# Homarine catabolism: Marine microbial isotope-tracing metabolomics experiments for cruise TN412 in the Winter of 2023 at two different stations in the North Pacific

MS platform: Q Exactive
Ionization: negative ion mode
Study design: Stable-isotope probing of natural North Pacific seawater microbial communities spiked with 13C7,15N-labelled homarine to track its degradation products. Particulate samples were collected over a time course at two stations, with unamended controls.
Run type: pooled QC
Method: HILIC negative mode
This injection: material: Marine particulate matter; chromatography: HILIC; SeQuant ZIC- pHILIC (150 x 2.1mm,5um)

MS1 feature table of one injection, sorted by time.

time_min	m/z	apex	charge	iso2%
0.08	110.024	4.9e5	-	-
0.08	112.998	2.1e5	-	-
0.08	128.034	2.0e5	-	-
0.09	202.952	4.9e5	-	-
0.09	100.039	4.0e5	-	-
0.09	63.991	2.9e5	-	-
0.09	117.019	2.4e5	-	-
0.09	88.003	2.0e5	-	-
0.11	214.080	2.1e5	-	-
0.11	123.959	7.8e4	-	-
0.13	161.975	4.9e5	-	-
0.13	183.983	4.6e5	-	-
0.13	760.753	3.7e5	-	-
0.13	508.837	3.5e5	-	-
0.13	378.886	3.3e5	-	-
0.13	655.289	2.3e5	-	-
0.13	866.718	2.0e5	-	-
0.13	315.402	2.0e5	-	-
0.13	746.756	1.9e5	-	-
0.13	825.060	1.7e5	-	-
0.14	838.057	4.8e5	-	-
0.14	61.000	4.7e5	-	-
0.14	271.938	4.0e5	-	-
0.14	296.908	3.9e5	-	-
0.14	719.097	3.9e5	-	-
0.14	749.761	3.8e5	-	-
0.14	420.864	3.6e5	-	-
0.14	825.228	3.6e5	2	-
0.14	674.798	3.1e5	-	-
0.14	780.758	2.5e5	-	-
0.14	792.242	2.4e5	-	-
0.14	661.451	2.4e5	-	-
0.14	758.754	2.3e5	-	-
0.14	246.942	2.3e5	-	-
0.14	356.905	2.1e5	-	-
0.14	732.428	2.0e5	-	-
0.14	704.107	1.2e5	-	-
0.16	441.864	4.6e5	-	-
0.16	171.067	3.0e5	-	-
0.16	61.115	2.4e5	-	-
0.16	146.071	2.1e5	-	-
0.16	102.055	9.9e4	-	-
0.16	100.003	8.5e4	-	-
0.17	172.062	2.1e5	-	-
0.17	769.771	1.5e5	-	-
0.19	269.928	9.6e4	-	-
0.21	633.796	3.4e5	-	-
0.22	123.913	7.3e4	-	-
0.24	547.829	2.2e5	-	-
0.24	789.738	2.0e5	-	-
0.25	767.749	1.2e5	-	-
0.27	724.774	1.3e5	-	-
0.27	102.055	1.3e5	-	-
0.27	284.268	1.1e5	-	-
0.27	226.054	1.0e5	-	-
0.28	442.865	3.1e5	-	-
0.28	82.974	1.0e5	-	-
0.28	402.372	8.5e4	-	-
0.30	78.918	7.9e4	-	-
0.33	79.029	8.7e4	-	-
0.34	61.017	2.8e5	-	-
0.34	213.074	1.5e5	-	-
0.34	704.107	1.3e5	-	-
0.36	61.017	4.8e5	-	-
0.36	336.328	1.2e5	-	-
0.36	167.960	1.0e5	-	-
0.37	117.091	8.4e4	-	-
0.37	171.960	7.7e4	-	-
0.39	124.001	1.8e5	-	-
0.40	792.742	1.2e5	-	-
0.40	138.019	8.4e4	-	-
0.40	277.925	6.7e4	-	-
0.43	149.046	1.3e5	-	-
0.43	84.008	1.2e5	-	-
0.43	113.035	1.1e5	-	-
0.43	61.027	9.8e4	-	-
0.43	125.035	7.5e4	-	-
0.45	283.265	4.5e5	-	-
0.45	61.001	3.9e5	-	-
0.47	61.998	1.6e5	-	-
0.47	719.430	1.2e5	-	-
0.47	210.059	7.3e4	-	-
0.47	71.013	6.7e4	-	-
0.48	185.976	1.4e5	-	-
0.51	183.983	6.8e4	-	-
0.53	134.035	2.8e5	-	-
0.53	162.067	1.6e5	-	-
0.53	122.071	7.0e4	-	-
0.54	118.040	4.6e5	-	-
0.54	90.009	3.7e5	-	-
0.54	171.067	3.7e5	-	-
0.54	136.051	3.6e5	-	-
0.54	159.067	2.4e5	-	-
0.54	89.013	2.0e5	-	-
0.54	172.062	2.0e5	-	-
0.54	116.024	1.9e5	-	-
0.54	144.056	1.9e5	-	-
0.54	138.066	1.5e5	-	-
0.54	119.060	1.5e5	-	-
0.54	198.078	1.4e5	-	-
0.54	161.083	1.3e5	-	-
0.54	119.024	1.2e5	-	-
0.54	202.073	9.4e4	-	-
0.54	184.062	9.3e4	-	-
0.54	146.035	9.3e4	-	-
0.54	190.073	8.4e4	-	-
0.54	137.035	8.3e4	-	-
0.54	185.083	7.9e4	-	-
0.54	94.029	7.7e4	-	-
0.54	92.032	6.8e4	-	-
0.56	96.008	6.8e4	-	-
0.59	61.036	1.1e5	-	-
0.59	315.402	1.0e5	-	-
0.59	187.062	7.8e4	-	-
0.60	674.798	1.4e5	-	-
0.62	87.019	5.4e4	-	-
0.63	739.761	7.8e4	-	-
0.63	780.759	6.3e4	-	-
0.63	88.003	4.8e4	-	-
0.63	167.057	4.6e4	-	-
0.65	772.747	9.9e4	-	-
0.65	826.731	7.4e4	-	-
0.66	61.027	1.1e5	-	-
0.66	110.043	7.8e4	-	-
0.66	89.023	6.9e4	-	-
0.66	84.950	6.9e4	-	-
0.66	139.937	6.4e4	-	-
0.68	417.977	6.5e4	-	-
0.68	337.906	5.5e4	-	-
0.69	96.987	4.2e5	-	-
0.71	101.988	6.0e4	-	-
0.74	94.004	9.8e4	-	-
0.75	61.027	9.7e4	-	-
0.75	154.086	7.0e4	-	-
0.75	96.976	5.0e4	-	-
0.77	129.091	7.0e4	-	-
0.78	160.051	6.6e4	-	-
0.78	200.094	6.4e4	-	-
0.78	138.030	5.6e4	-	-
0.78	80.916	5.4e4	-	-
0.80	184.007	6.3e4	-	-
0.81	158.072	5.3e4	-	-
0.83	110.035	3.8e5	-	-
0.83	65.997	2.9e5	-	-
0.83	95.024	2.9e5	-	-
0.83	122.035	2.5e5	-	-
0.83	69.008	2.0e5	-	-
0.83	134.071	1.2e5	-	-
0.83	104.024	9.4e4	-	-
0.83	190.073	8.5e4	-	-
0.83	123.067	8.3e4	-	-
0.83	161.046	8.0e4	-	-
0.83	84.019	7.8e4	-	-
0.83	98.035	7.6e4	-	-
0.83	95.060	7.0e4	-	-
0.83	79.029	7.0e4	-	-
0.83	151.062	5.9e4	-	-
0.83	167.057	4.8e4	-	-
0.83	115.003	4.5e4	-	-
0.84	61.998	1.2e5	-	-
0.86	117.928	5.2e4	-	-
0.90	214.079	1.4e5	-	-
0.90	109.941	7.7e4	-	-
0.90	212.017	4.5e4	-	-
0.92	96.008	6.5e4	-	-
0.93	103.027	4.7e4	-	-
0.95	87.019	4.7e4	-	-
0.96	199.170	5.3e4	-	-
0.98	84.008	9.8e4	-	-
0.99	108.056	1.7e5	-	-
0.99	84.044	1.2e5	-	-
0.99	772.246	7.4e4	-	-
0.99	173.046	6.8e4	-	-
0.99	417.976	6.4e4	-	-
0.99	134.059	5.6e4	-	-
0.99	82.974	5.3e4	-	-
0.99	152.046	5.1e4	-	-
1.01	89.023	6.4e4	-	-
1.01	225.089	6.0e4	-	-
1.02	547.829	7.5e4	-	-
1.02	621.815	5.4e4	-	-
1.02	101.980	4.9e4	-	-
1.05	377.983	8.8e4	-	-
1.07	184.007	6.0e4	-	-
1.07	80.916	5.1e4	-	-
1.08	127.050	9.6e4	-	-
1.08	63.999	9.1e4	-	-
1.08	84.019	7.6e4	-	-
1.08	614.802	5.8e4	-	-
1.10	141.001	1.1e5	-	-
1.12	61.017	4.9e5	-	-
1.12	205.159	1.6e5	-	-
1.12	739.261	6.0e4	-	-
1.12	157.012	5.0e4	-	-
1.13	76.987	1.6e5	-	-
1.13	210.059	1.4e5	-	-
1.13	174.067	6.3e4	-	-
1.13	212.132	5.3e4	-	-
1.15	633.295	7.8e4	-	-
1.15	164.046	6.1e4	-	-
